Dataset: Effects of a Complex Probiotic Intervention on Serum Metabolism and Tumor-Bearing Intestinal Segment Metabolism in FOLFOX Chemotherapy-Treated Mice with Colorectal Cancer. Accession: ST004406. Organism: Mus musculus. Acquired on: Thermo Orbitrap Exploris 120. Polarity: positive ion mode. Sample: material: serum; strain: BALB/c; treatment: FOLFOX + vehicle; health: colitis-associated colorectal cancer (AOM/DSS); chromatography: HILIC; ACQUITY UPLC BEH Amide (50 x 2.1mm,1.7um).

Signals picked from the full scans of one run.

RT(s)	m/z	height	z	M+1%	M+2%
157	345.188	1.9e5	-	-	-
157	214.948	1.8e5	-	-	-
157	247.201	1.8e5	-	-	-
157	160.097	1.4e5	-	-	-
157	358.036	1.1e5	-	-	-
157	374.139	9.6e4	-	-	-
157	319.153	7.7e4	-	-	-
157	702.536	5.8e4	-	-	-
157	251.061	5.6e4	-	-	-
158	89.115	3.1e6	1	6	-
158	155.010	4.8e5	-	-	-
158	258.074	1.5e5	-	-	-
158	324.052	1.0e5	-	-	-
158	133.108	9.1e4	-	-	-
158	233.089	8.2e4	-	-	-
158	686.202	8.0e4	1	46	-
158	644.495	5.9e4	-	-	-
158	527.434	5.0e4	-	-	-
158	242.100	7.8e5	1	11	-
158	167.048	3.3e5	-	-	-
158	418.085	1.9e5	-	-	-
158	458.347	1.3e5	-	-	-
158	232.103	7.8e4	-	-	-
158	1056.298	6.9e4	-	-	-
158	483.250	6.1e4	-	-	-
159	140.002	1.9e6	-	-	-
159	230.242	1.4e6	1	8	-
159	244.221	1.0e6	1	15	-
159	216.054	8.2e5	-	-	-
159	202.107	7.0e5	-	-	-
159	104.114	5.0e5	1	14	-
159	222.183	3.6e5	-	-	-
159	184.097	3.3e5	-	-	-
159	331.203	1.8e5	-	-	-
159	200.077	1.8e5	-	-	-
159	375.143	1.5e5	-	-	-
159	192.065	1.5e5	-	-	-
159	299.091	1.2e5	-	-	-
159	438.128	7.0e4	-	-	-
159	246.182	6.4e4	-	-	-
159	258.065	5.1e4	-	-	-
160	273.121	2.8e6	1	13	7
160	266.203	9.9e5	1	8	-
160	209.092	4.7e5	-	-	-
160	144.102	2.3e5	-	-	-
160	264.081	1.9e5	-	-	-
160	338.149	1.9e5	-	-	-
160	104.090	1.3e5	-	-	-
160	389.159	7.9e4	-	-	-
160	319.197	7.7e4	-	-	-
160	148.114	3.7e5	-	-	-
160	247.176	3.6e5	-	-	-
160	149.125	1.3e5	-	-	-
160	191.150	1.1e5	-	-	-
160	165.098	1.0e5	-	-	-
160	307.122	9.9e4	-	-	-
160	459.250	7.0e4	-	-	-
160	337.273	5.7e4	-	-	-
161	292.198	2.4e5	-	-	-
161	417.240	7.7e4	-	-	-
161	245.095	6.6e4	-	-	-
161	102.128	5.9e4	-	-	-
161	337.187	5.8e4	-	-	-
162	456.332	2.8e6	-	-	-
162	177.134	2.8e5	-	-	-
162	244.177	2.3e5	-	-	-
162	166.096	5.1e4	-	-	-
163	183.062	2.1e6	1	5	-
163	202.118	1.1e6	1	10	-
163	221.018	6.5e5	-	-	-
163	176.139	6.0e5	1	7	-
163	205.044	4.0e5	-	-	-
163	254.100	3.3e5	-	-	-
163	279.134	3.1e5	-	-	-
163	232.118	1.6e5	-	-	-
163	252.052	1.1e5	-	-	-
163	166.051	1.0e5	-	-	-
163	322.054	9.2e4	-	-	-
163	393.239	8.2e4	-	-	-
163	435.250	7.1e4	-	-	-
163	206.150	6.7e4	-	-	-
163	452.277	6.0e4	-	-	-
163	107.967	5.5e4	-	-	-
163	70.029	5.3e4	-	-	-
163	293.078	5.2e4	-	-	-
163	140.002	2.4e6	1	5	-
163	181.028	1.1e6	-	-	-
163	178.086	7.3e5	-	-	-
163	260.074	6.8e5	-	-	-
163	230.070	4.0e5	1	10	-
163	342.170	3.0e5	-	-	-
163	288.180	2.8e5	-	-	-
163	199.101	2.2e5	-	-	-
163	214.092	1.7e5	-	-	-
163	237.098	1.7e5	-	-	-
163	223.084	1.6e5	-	-	-
163	180.978	1.5e5	-	-	-
163	252.102	1.5e5	-	-	-
163	248.043	1.3e5	-	-	-
163	176.066	1.2e5	-	-	-
163	182.075	1.2e5	-	-	-
163	301.143	1.2e5	-	-	-
163	116.107	1.1e5	-	-	-
163	111.092	1.1e5	-	-	-
163	271.097	1.0e5	-	-	-
163	236.074	8.9e4	-	-	-
163	337.142	8.5e4	-	-	-
163	228.196	8.3e4	-	-	-
163	229.086	7.8e4	-	-	-
163	80.049	7.5e4	-	-	-
163	255.119	7.5e4	-	-	-
163	250.038	6.5e4	-	-	-
163	87.093	6.4e4	-	-	-
163	248.081	5.9e4	-	-	-
163	288.253	5.2e4	-	-	-
164	130.086	1.9e6	1	7	19
164	89.035	6.3e5	-	-	-
164	454.316	3.8e5	-	-	-
164	117.048	3.5e5	-	-	-
164	394.114	3.3e5	-	-	-
164	260.053	1.9e5	-	-	-
164	172.097	1.6e5	-	-	-
164	158.129	1.4e5	-	-	-
164	223.108	1.3e5	-	-	-
164	152.071	1.0e5	-	-	-
164	104.992	8.4e4	-	-	-
164	304.044	7.3e4	-	-	-
164	195.123	5.7e4	-	-	-
164	124.087	5.1e4	-	-	-
165	150.112	1.2e6	-	-	-
165	165.051	8.6e5	-	-	-
165	186.112	5.1e5	-	-	-
165	411.049	2.8e5	-	-	-
165	427.024	2.3e5	-	-	-
165	274.165	2.1e5	-	-	-
165	199.999	2.0e5	-	-	-
165	287.092	1.1e5	-	-	-
165	184.046	1.1e5	-	-	-
165	243.984	1.1e5	-	-	-
165	122.071	8.7e4	-	-	-
165	143.081	8.5e4	-	-	-
165	228.010	6.5e4	-	-	-
165	159.113	5.8e4	-	-	-
165	449.006	5.5e4	-	-	-
165	74.071	5.5e4	-	-	-
165	179.005	2.7e6	-	-	-
165	184.058	1.7e5	-	-	-
165	170.129	8.3e4	-	-	-
165	182.032	7.8e4	-	-	-
166	108.056	9.7e5	-	-	-
166	190.097	6.1e5	1	8	-
166	302.160	4.4e5	-	-	-
166	253.116	3.9e5	-	-	-
166	86.060	3.6e5	-	-	-
166	125.071	2.9e5	-	-	-
166	146.081	2.5e5	-	-	-
166	191.081	2.2e5	-	-	-
166	393.118	2.1e5	-	-	-
166	150.078	1.6e5	-	-	-
166	168.063	1.5e5	-	-	-
166	81.045	1.5e5	-	-	-
166	533.151	1.3e5	-	-	-
166	85.076	8.9e4	-	-	-
166	175.985	7.3e4	-	-	-
166	189.135	6.2e4	-	-	-
166	139.123	6.2e4	-	-	-
167	220.108	1.3e6	1	13	-
167	196.023	1.3e6	1	3	7
167	173.071	8.5e5	1	11	-
167	89.071	6.0e5	-	-	-
167	158.067	5.8e5	-	-	-
167	233.063	4.7e5	-	-	-
167	349.073	3.6e5	1	15	-
167	365.047	3.5e5	-	-	-
167	157.083	3.0e5	-	-	-
167	165.066	2.7e5	-	-	-
167	221.042	2.4e5	-	-	-
167	517.174	1.2e5	-	-	-
167	191.105	1.0e5	-	-	-
167	161.071	1.0e5	-	-	-
167	198.124	8.6e4	-	-	-
167	249.037	8.4e4	-	-	-
167	183.088	8.1e4	-	-	-
167	261.040	6.8e4	-	-	-
167	487.034	6.5e4	-	-	-
167	85.027	6.3e4	-	-	-
167	547.174	6.1e4	-	-	-
167	125.107	5.8e4	-	-	-
167	185.092	5.6e4	-	-	-
167	305.046	5.5e4	-	-	-
167	115.061	5.5e4	-	-	-
167	391.102	3.0e6	1	13	-
167	138.055	2.8e6	1	6	-
167	430.316	1.9e6	1	25	-
167	180.049	1.3e6	1	5	-
167	406.079	8.6e5	-	-	-
167	390.106	7.6e5	-	-	-
167	408.079	5.3e5	-	-	-
167	122.081	5.1e5	-	-	-
167	477.213	4.9e5	1	28	-
